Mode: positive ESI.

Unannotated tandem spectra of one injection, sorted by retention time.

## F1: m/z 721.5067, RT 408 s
89.058 → 1; 177.112 → 1; 184.071 → 1; 232.126 → 1; 482.311 → 1; 537.477 → 1; 718.436 → 2; 718.480 → 1; 719.437 → 2; 721.507 → 100

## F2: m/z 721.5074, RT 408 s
89.059 → 1; 133.086 → 1; 184.072 → 1; 199.138 → 1; 215.128 → 1; 227.124 → 1; 227.239 → 1; 717.938 → 1; 719.447 → 1; 721.507 → 100

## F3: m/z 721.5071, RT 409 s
89.060 → 1; 133.085 → 1; 184.075 → 2; 355.281 → 1; 482.803 → 1; 717.465 → 1; 717.935 → 1; 718.483 → 1; 719.436 → 1; 721.507 → 100

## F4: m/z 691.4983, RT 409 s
133.083 → 1; 177.111 → 2; 229.149 → 1; 675.467 → 1; 687.448 → 3; 687.942 → 14; 688.442 → 7; 688.942 → 4; 689.453 → 3; 691.496 → 100

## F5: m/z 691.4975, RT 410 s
89.060 → 2; 177.111 → 2; 283.263 → 1; 687.431 → 2; 687.940 → 11; 688.441 → 5; 688.938 → 2; 689.445 → 3; 689.478 → 3; 691.496 → 100

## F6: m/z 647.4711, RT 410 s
89.059 → 3; 133.085 → 3; 177.110 → 2; 283.259 → 1; 643.914 → 25; 644.416 → 18; 644.915 → 6; 645.414 → 3; 645.454 → 3; 647.470 → 100

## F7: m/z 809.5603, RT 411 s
89.060 → 1; 805.517 → 2; 805.603 → 1; 806.024 → 1; 806.522 → 1; 806.617 → 1; 807.537 → 1; 809.559 → 100

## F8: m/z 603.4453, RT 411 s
89.060 → 2; 133.084 → 3; 177.112 → 4; 283.262 → 3; 599.888 → 18; 600.389 → 16; 600.889 → 5; 601.397 → 3; 601.431 → 3; 603.443 → 100

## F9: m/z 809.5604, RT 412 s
355.283 → 1; 805.608 → 2; 806.529 → 1; 806.615 → 1; 807.459 → 1; 807.509 → 1; 807.538 → 1; 809.560 → 100

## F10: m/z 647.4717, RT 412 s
133.084 → 2; 177.109 → 1; 283.265 → 2; 643.405 → 2; 643.914 → 13; 644.419 → 10; 644.919 → 3; 645.423 → 2; 645.456 → 3; 647.470 → 100

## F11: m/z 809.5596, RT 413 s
805.524 → 1; 805.606 → 2; 806.016 → 1; 807.488 → 1; 809.559 → 100

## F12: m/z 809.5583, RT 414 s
89.061 → 1; 805.509 → 1; 805.610 → 1; 807.467 → 1; 807.521 → 1; 809.560 → 100

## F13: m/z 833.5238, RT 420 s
89.059 → 5; 133.084 → 5; 177.111 → 8; 283.262 → 37; 284.267 → 7; 830.506 → 4; 831.041 → 15; 831.540 → 20; 831.604 → 7; 833.516 → 100

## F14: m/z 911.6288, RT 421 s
907.592 → 8; 907.670 → 2; 908.603 → 6; 908.681 → 1; 909.495 → 1; 909.540 → 1; 909.608 → 2; 911.627 → 100

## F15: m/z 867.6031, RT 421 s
133.089 → 1; 283.266 → 1; 863.566 → 5; 863.656 → 1; 864.569 → 3; 864.651 → 1; 865.575 → 2; 867.601 → 100

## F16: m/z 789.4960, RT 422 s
89.059 → 10; 117.091 → 3; 133.087 → 10; 283.262 → 44; 284.267 → 12; 353.221 → 2; 786.490 → 3; 787.016 → 12; 787.516 → 32; 789.489 → 100

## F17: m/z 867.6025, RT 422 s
863.566 → 5; 863.644 → 1; 864.572 → 3; 864.653 → 1; 865.455 → 1; 865.588 → 2; 867.601 → 100

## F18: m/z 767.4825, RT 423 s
89.059 → 3; 133.087 → 3; 177.110 → 1; 265.162 → 1; 283.262 → 20; 284.263 → 4; 764.471 → 2; 764.995 → 7; 765.534 → 100; 767.477 → 46

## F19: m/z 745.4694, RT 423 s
89.061 → 5; 133.086 → 5; 177.111 → 8; 221.139 → 5; 283.263 → 43; 284.264 → 8; 742.456 → 3; 742.982 → 16; 743.490 → 24; 745.466 → 100

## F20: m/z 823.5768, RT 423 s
116.071 → 1; 819.539 → 4; 819.612 → 1; 820.548 → 3; 820.621 → 1; 821.555 → 2; 823.575 → 100

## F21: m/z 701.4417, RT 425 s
89.060 → 6; 133.085 → 6; 177.111 → 12; 283.263 → 40; 284.266 → 8; 307.265 → 3; 698.435 → 4; 698.967 → 10; 699.464 → 19; 701.440 → 100

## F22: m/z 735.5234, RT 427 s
89.061 → 1; 309.279 → 1; 731.491 → 3; 732.496 → 4; 733.441 → 1; 733.497 → 2; 735.522 → 100

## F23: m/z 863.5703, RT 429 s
89.059 → 1; 285.290 → 1; 309.279 → 1; 581.315 → 1; 801.601 → 1; 859.536 → 1; 859.628 → 1; 860.531 → 1; 861.534 → 1; 863.571 → 100

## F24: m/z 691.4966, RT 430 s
177.113 → 1; 687.459 → 1; 688.469 → 5; 689.477 → 2; 691.497 → 100

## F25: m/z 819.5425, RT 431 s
89.059 → 1; 133.088 → 1; 177.110 → 1; 285.280 → 1; 309.281 → 1; 537.290 → 1; 815.552 → 1; 815.606 → 1; 817.536 → 1; 819.544 → 100

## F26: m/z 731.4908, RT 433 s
85.101 → 1; 89.058 → 2; 133.085 → 1; 147.114 → 1; 309.281 → 1; 728.438 → 1; 729.433 → 1; 729.522 → 1; 729.946 → 1; 731.491 → 100

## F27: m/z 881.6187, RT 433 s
283.270 → 1; 309.276 → 4; 819.534 → 1; 877.548 → 4; 877.657 → 1; 878.087 → 1; 878.560 → 3; 878.686 → 1; 879.569 → 3; 881.618 → 100

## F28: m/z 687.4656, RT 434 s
89.059 → 2; 133.086 → 3; 177.113 → 2; 191.129 → 2; 201.110 → 2; 283.265 → 2; 528.418 → 2; 684.463 → 2; 685.431 → 2; 687.465 → 100

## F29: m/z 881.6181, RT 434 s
133.084 → 1; 283.262 → 1; 297.276 → 1; 309.277 → 3; 877.545 → 3; 877.666 → 1; 878.556 → 2; 879.553 → 2; 879.603 → 1; 881.615 → 100

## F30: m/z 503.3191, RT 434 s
85.099 → 4; 89.060 → 12; 133.082 → 4; 283.259 → 17; 284.260 → 5; 307.261 → 9; 308.272 → 5; 415.246 → 4; 501.373 → 53; 503.322 → 100

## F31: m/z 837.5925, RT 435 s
309.276 → 2; 310.284 → 1; 651.529 → 1; 833.519 → 2; 833.631 → 1; 834.437 → 1; 834.533 → 2; 834.645 → 1; 835.548 → 2; 837.590 → 100

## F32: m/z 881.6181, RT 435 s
133.083 → 1; 309.280 → 2; 877.555 → 2; 877.653 → 1; 878.490 → 1; 878.553 → 2; 879.050 → 1; 879.521 → 1; 879.587 → 2; 881.616 → 100

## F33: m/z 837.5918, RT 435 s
133.082 → 1; 215.130 → 1; 283.262 → 1; 309.274 → 2; 833.520 → 1; 833.635 → 2; 834.530 → 3; 835.523 → 2; 835.564 → 1; 837.591 → 100

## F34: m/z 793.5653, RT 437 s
283.264 → 1; 309.276 → 1; 789.478 → 1; 789.528 → 1; 789.609 → 1; 790.508 → 1; 791.410 → 1; 791.464 → 2; 791.508 → 1; 793.564 → 100

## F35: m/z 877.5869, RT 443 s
89.058 → 1; 133.084 → 1; 309.278 → 2; 310.279 → 1; 595.331 → 2; 873.629 → 1; 874.584 → 1; 874.635 → 1; 875.523 → 1; 877.586 → 100

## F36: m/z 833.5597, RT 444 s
309.277 → 2; 310.282 → 1; 551.306 → 1; 829.606 → 1; 833.560 → 100

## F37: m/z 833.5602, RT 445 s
133.087 → 1; 177.112 → 1; 309.281 → 1; 310.282 → 1; 551.299 → 1; 829.614 → 1; 830.587 → 1; 831.563 → 1; 833.560 → 100

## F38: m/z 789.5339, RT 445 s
309.281 → 2; 310.281 → 1; 507.275 → 1; 785.569 → 1; 786.582 → 1; 789.533 → 100

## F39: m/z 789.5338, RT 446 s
309.280 → 1; 310.280 → 2; 507.275 → 1; 785.585 → 1; 789.534 → 100

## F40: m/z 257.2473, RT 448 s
89.059 → 5; 99.121 → 5; 118.098 → 6; 123.115 → 6; 129.082 → 6; 131.104 → 8; 135.104 → 6; 139.051 → 5; 179.179 → 6; 257.248 → 100

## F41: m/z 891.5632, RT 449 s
89.060 → 3; 133.085 → 4; 177.110 → 2; 311.293 → 26; 312.299 → 6; 887.581 → 2; 888.545 → 2; 889.079 → 13; 889.580 → 12; 891.557 → 100

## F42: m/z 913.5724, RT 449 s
133.084 → 4; 311.294 → 35; 312.294 → 8; 880.568 → 6; 881.072 → 4; 909.616 → 13; 910.614 → 9; 911.088 → 13; 911.592 → 16; 913.572 → 100

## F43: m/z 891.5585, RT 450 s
89.059 → 3; 133.085 → 6; 311.294 → 40; 312.297 → 11; 859.057 → 3; 859.559 → 3; 888.560 → 2; 889.078 → 13; 889.576 → 14; 891.559 → 100

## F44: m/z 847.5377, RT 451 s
89.059 → 3; 133.085 → 3; 177.113 → 2; 221.140 → 2; 311.295 → 29; 312.297 → 6; 844.509 → 1; 845.050 → 9; 845.555 → 9; 847.531 → 100

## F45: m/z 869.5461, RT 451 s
133.086 → 5; 309.278 → 4; 311.295 → 32; 312.296 → 8; 836.545 → 5; 865.588 → 14; 866.586 → 11; 867.066 → 18; 867.577 → 16; 869.544 → 100

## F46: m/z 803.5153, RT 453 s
89.059 → 3; 133.084 → 4; 177.111 → 3; 221.138 → 3; 243.150 → 2; 311.294 → 39; 312.299 → 9; 801.028 → 15; 801.526 → 16; 803.505 → 100

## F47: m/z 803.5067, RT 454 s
89.058 → 3; 133.086 → 3; 177.111 → 2; 309.275 → 2; 311.294 → 24; 312.298 → 6; 771.005 → 2; 801.028 → 12; 801.527 → 15; 803.506 → 100

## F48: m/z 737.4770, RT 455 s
133.084 → 4; 177.112 → 4; 221.139 → 3; 311.294 → 36; 312.297 → 8; 733.508 → 3; 734.514 → 5; 734.988 → 13; 735.490 → 10; 737.467 → 100

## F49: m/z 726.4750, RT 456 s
89.059 → 13; 133.083 → 12; 177.112 → 6; 221.136 → 5; 311.294 → 100; 312.295 → 23; 722.949 → 6; 723.436 → 10; 724.449 → 5; 726.474 → 7

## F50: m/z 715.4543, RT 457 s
89.058 → 2; 133.085 → 3; 177.111 → 2; 221.136 → 1; 311.294 → 20; 312.299 → 5; 704.459 → 2; 712.976 → 16; 713.475 → 13; 715.453 → 100

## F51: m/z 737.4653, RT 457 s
133.085 → 3; 177.114 → 2; 309.281 → 3; 311.294 → 22; 312.300 → 6; 733.508 → 18; 734.511 → 21; 734.990 → 12; 735.493 → 14; 737.466 → 100

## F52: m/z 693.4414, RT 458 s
133.084 → 3; 177.110 → 2; 311.295 → 23; 312.298 → 5; 682.445 → 2; 689.481 → 2; 690.483 → 5; 690.961 → 12; 691.466 → 10; 693.440 → 100

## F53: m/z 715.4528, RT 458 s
89.060 → 3; 133.085 → 3; 311.294 → 23; 312.297 → 5; 682.455 → 2; 704.465 → 2; 712.453 → 2; 712.975 → 12; 713.477 → 10; 715.454 → 100

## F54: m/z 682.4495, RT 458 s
89.058 → 12; 133.085 → 11; 166.090 → 4; 232.129 → 5; 254.143 → 6; 311.294 → 100; 312.296 → 18; 679.418 → 10; 679.912 → 6; 682.451 → 7

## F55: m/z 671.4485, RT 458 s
89.060 → 11; 133.085 → 14; 177.111 → 11; 199.123 → 7; 221.137 → 8; 311.295 → 100; 312.296 → 29; 668.418 → 6; 668.950 → 24; 669.449 → 21

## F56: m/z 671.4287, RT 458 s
89.060 → 3; 133.085 → 4; 177.112 → 3; 311.294 → 22; 312.297 → 6; 660.436 → 3; 660.938 → 2; 668.948 → 11; 669.450 → 10; 671.426 → 100

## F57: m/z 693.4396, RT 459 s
89.059 → 2; 133.084 → 1; 311.295 → 20; 312.295 → 4; 313.301 → 1; 689.482 → 8; 690.486 → 15; 690.957 → 9; 691.466 → 11; 693.441 → 100

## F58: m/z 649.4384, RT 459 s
89.059 → 7; 133.085 → 10; 177.111 → 14; 199.123 → 6; 221.137 → 9; 311.295 → 100; 312.297 → 22; 646.461 → 18; 646.931 → 9; 647.444 → 9

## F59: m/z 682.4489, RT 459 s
89.065 → 10; 133.084 → 21; 177.108 → 16; 232.127 → 11; 309.281 → 13; 311.294 → 100; 312.299 → 25; 679.414 → 18; 679.913 → 13; 682.459 → 14

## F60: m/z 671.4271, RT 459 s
89.061 → 1; 133.087 → 3; 309.282 → 2; 311.295 → 22; 312.299 → 4; 660.432 → 2; 668.419 → 2; 668.947 → 10; 669.449 → 9; 671.427 → 100

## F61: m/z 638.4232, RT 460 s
89.059 → 10; 133.085 → 11; 166.091 → 5; 188.105 → 7; 232.129 → 6; 297.282 → 5; 309.278 → 5; 311.294 → 100; 312.295 → 19; 635.903 → 5

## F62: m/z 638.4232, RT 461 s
89.058 → 8; 133.086 → 10; 166.089 → 5; 177.111 → 7; 232.129 → 6; 297.279 → 6; 309.280 → 7; 311.294 → 100; 312.296 → 21; 635.392 → 11

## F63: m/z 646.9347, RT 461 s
133.085 → 10; 309.279 → 8; 311.293 → 100; 312.299 → 18; 638.427 → 6; 638.927 → 8; 643.435 → 5; 643.473 → 6; 644.457 → 12; 646.938 → 21

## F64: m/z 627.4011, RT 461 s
89.060 → 2; 133.086 → 2; 177.111 → 2; 311.294 → 17; 312.298 → 4; 616.909 → 1; 624.034 → 2; 624.922 → 6; 625.426 → 8; 627.401 → 100

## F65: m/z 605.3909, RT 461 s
89.059 → 3; 133.085 → 4; 177.109 → 2; 311.295 → 28; 312.297 → 5; 594.400 → 2; 602.433 → 14; 602.909 → 3; 603.420 → 6; 605.387 → 100

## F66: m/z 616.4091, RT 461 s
89.060 → 8; 133.084 → 9; 311.294 → 100; 312.299 → 21; 393.965 → 9; 455.983 → 9; 477.989 → 11; 540.000 → 15; 613.429 → 18; 614.436 → 9

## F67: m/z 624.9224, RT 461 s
269.936 → 3; 311.293 → 9; 393.968 → 3; 475.993 → 2; 477.987 → 3; 540.006 → 7; 558.018 → 3; 622.028 → 100; 623.031 → 18; 624.924 → 3

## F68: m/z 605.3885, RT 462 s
133.085 → 2; 177.111 → 2; 311.293 → 14; 312.298 → 3; 594.397 → 2; 594.899 → 2; 602.432 → 6; 602.909 → 5; 603.412 → 5; 605.388 → 100

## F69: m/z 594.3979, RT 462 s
89.060 → 14; 133.088 → 11; 144.076 → 5; 188.102 → 8; 232.130 → 9; 311.294 → 100; 312.298 → 25; 313.306 → 5; 591.370 → 9; 591.860 → 6

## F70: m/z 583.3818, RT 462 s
89.059 → 4; 133.087 → 4; 177.113 → 4; 221.141 → 2; 311.294 → 30; 312.297 → 8; 572.380 → 1; 580.893 → 3; 581.400 → 3; 583.374 → 100

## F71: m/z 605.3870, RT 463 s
89.058 → 4; 133.086 → 1; 311.294 → 17; 312.298 → 6; 313.301 → 2; 601.874 → 2; 602.430 → 8; 602.912 → 5; 603.411 → 3; 605.388 → 100

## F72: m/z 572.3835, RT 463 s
89.059 → 10; 90.063 → 4; 133.085 → 5; 144.075 → 4; 166.090 → 6; 232.127 → 4; 311.293 → 100; 312.296 → 34; 569.404 → 25; 570.400 → 11

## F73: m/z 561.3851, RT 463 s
89.059 → 16; 133.085 → 17; 155.098 → 4; 177.112 → 9; 221.141 → 9; 311.294 → 100; 312.299 → 23; 550.371 → 4; 558.403 → 16; 559.410 → 6

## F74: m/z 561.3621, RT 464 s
89.060 → 2; 133.085 → 4; 177.112 → 2; 311.294 → 20; 312.298 → 4; 550.880 → 1; 558.410 → 2; 558.890 → 2; 559.395 → 2; 561.361 → 100

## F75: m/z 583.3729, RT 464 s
89.062 → 2; 133.084 → 1; 177.110 → 1; 309.295 → 1; 311.294 → 16; 312.297 → 5; 579.868 → 1; 580.898 → 3; 581.398 → 4; 583.375 → 100

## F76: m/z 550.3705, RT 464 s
89.058 → 16; 133.085 → 15; 177.112 → 7; 188.101 → 5; 210.117 → 7; 267.265 → 5; 309.275 → 5; 311.294 → 100; 312.298 → 19; 343.244 → 4

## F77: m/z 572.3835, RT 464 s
89.059 → 15; 133.087 → 13; 166.088 → 9; 188.103 → 10; 210.115 → 11; 311.296 → 100; 312.300 → 16; 569.339 → 16; 569.400 → 35; 570.405 → 25

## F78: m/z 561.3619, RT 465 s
89.058 → 1; 133.084 → 2; 309.276 → 1; 311.294 → 11; 312.298 → 4; 550.377 → 1; 558.412 → 2; 558.883 → 2; 559.396 → 2; 561.362 → 100

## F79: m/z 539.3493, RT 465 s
87.042 → 1; 89.060 → 2; 95.086 → 1; 133.085 → 4; 177.111 → 3; 311.295 → 26; 312.298 → 8; 536.344 → 2; 537.378 → 3; 539.348 → 100

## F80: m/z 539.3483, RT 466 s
89.060 → 1; 133.089 → 1; 177.114 → 1; 188.106 → 1; 311.293 → 13; 312.297 → 4; 528.355 → 1; 536.875 → 2; 537.376 → 5; 539.349 → 100

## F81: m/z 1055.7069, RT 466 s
309.281 → 1; 311.291 → 3; 312.295 → 3; 1051.666 → 3; 1051.747 → 3; 1052.701 → 2; 1052.769 → 1; 1053.674 → 1; 1053.720 → 1; 1055.706 → 100

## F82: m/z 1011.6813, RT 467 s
309.276 → 1; 311.294 → 3; 312.296 → 2; 727.409 → 1; 1007.738 → 2; 1008.646 → 1; 1008.730 → 1; 1009.637 → 1; 1009.681 → 1; 1011.681 → 100

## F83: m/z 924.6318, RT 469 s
312.297 → 1; 639.358 → 2; 921.616 → 2; 924.631 → 100

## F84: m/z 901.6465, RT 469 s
89.058 → 3; 133.084 → 6; 177.111 → 6; 309.190 → 3; 311.294 → 100; 312.297 → 18; 898.059 → 3; 898.584 → 4; 899.578 → 3; 901.650 → 16

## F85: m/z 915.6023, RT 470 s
89.058 → 3; 309.284 → 2; 311.293 → 21; 312.297 → 3; 857.621 → 6; 858.625 → 3; 911.636 → 3; 912.648 → 2; 913.586 → 3; 915.601 → 100

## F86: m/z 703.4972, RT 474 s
419.225 → 1; 703.496 → 100

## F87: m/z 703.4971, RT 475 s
419.225 → 1; 703.497 → 100

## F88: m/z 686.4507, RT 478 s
89.060 → 3; 133.086 → 6; 177.114 → 2; 675.466 → 4; 675.953 → 2; 683.460 → 2; 683.969 → 10; 684.474 → 10; 684.562 → 3; 686.450 → 100

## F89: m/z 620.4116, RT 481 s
245.936 → 7; 269.937 → 7; 393.970 → 10; 413.978 → 7; 455.988 → 7; 475.993 → 10; 477.988 → 11; 540.005 → 27; 558.016 → 8; 620.411 → 100

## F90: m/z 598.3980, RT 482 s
89.061 → 2; 133.084 → 2; 177.114 → 1; 232.129 → 2; 254.140 → 1; 587.401 → 2; 587.913 → 2; 595.920 → 5; 596.420 → 3; 598.397 → 100

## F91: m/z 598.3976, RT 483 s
89.058 → 4; 254.143 → 2; 309.270 → 2; 336.260 → 2; 565.894 → 2; 587.409 → 4; 595.919 → 6; 596.423 → 5; 596.879 → 2; 598.397 → 100

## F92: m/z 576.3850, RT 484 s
89.060 → 3; 133.085 → 3; 177.112 → 3; 210.116 → 3; 565.397 → 4; 565.895 → 3; 573.428 → 3; 573.904 → 3; 574.418 → 3; 576.385 → 100

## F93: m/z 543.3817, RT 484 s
89.058 → 100; 133.085 → 52; 144.076 → 50; 188.102 → 53; 210.117 → 39; 232.131 → 40; 417.238 → 29; 541.370 → 27; 541.411 → 50; 543.381 → 27

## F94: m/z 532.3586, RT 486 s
133.083 → 3; 177.110 → 2; 188.102 → 2; 199.123 → 1; 521.367 → 2; 521.872 → 3; 529.404 → 2; 529.884 → 2; 530.394 → 1; 532.358 → 100

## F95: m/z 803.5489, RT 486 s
184.074 → 1; 291.196 → 1; 309.283 → 2; 799.519 → 2; 799.552 → 2; 800.520 → 3; 800.990 → 1; 801.130 → 1; 801.524 → 3; 803.551 → 100

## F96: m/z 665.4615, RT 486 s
163.113 → 3; 171.111 → 3; 184.072 → 4; 309.281 → 3; 311.294 → 4; 312.296 → 3; 477.360 → 5; 662.477 → 4; 663.454 → 10; 665.460 → 100

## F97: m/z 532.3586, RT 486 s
135.103 → 2; 177.110 → 3; 188.106 → 2; 210.120 → 2; 341.302 → 2; 395.223 → 2; 521.871 → 2; 529.400 → 4; 529.880 → 2; 532.358 → 100

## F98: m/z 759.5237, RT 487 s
239.166 → 1; 309.276 → 2; 311.298 → 1; 755.500 → 3; 756.496 → 1; 756.531 → 1; 756.973 → 1; 757.517 → 7; 758.019 → 6; 759.522 → 100

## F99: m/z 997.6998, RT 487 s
215.130 → 1; 312.301 → 1; 993.571 → 1; 993.671 → 5; 993.756 → 2; 994.674 → 1; 994.739 → 1; 995.671 → 2; 995.769 → 1; 997.701 → 100

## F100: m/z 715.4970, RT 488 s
145.103 → 1; 267.207 → 1; 309.287 → 1; 319.225 → 1; 543.347 → 1; 712.479 → 1; 712.955 → 2; 713.460 → 2; 713.522 → 2; 715.496 → 100
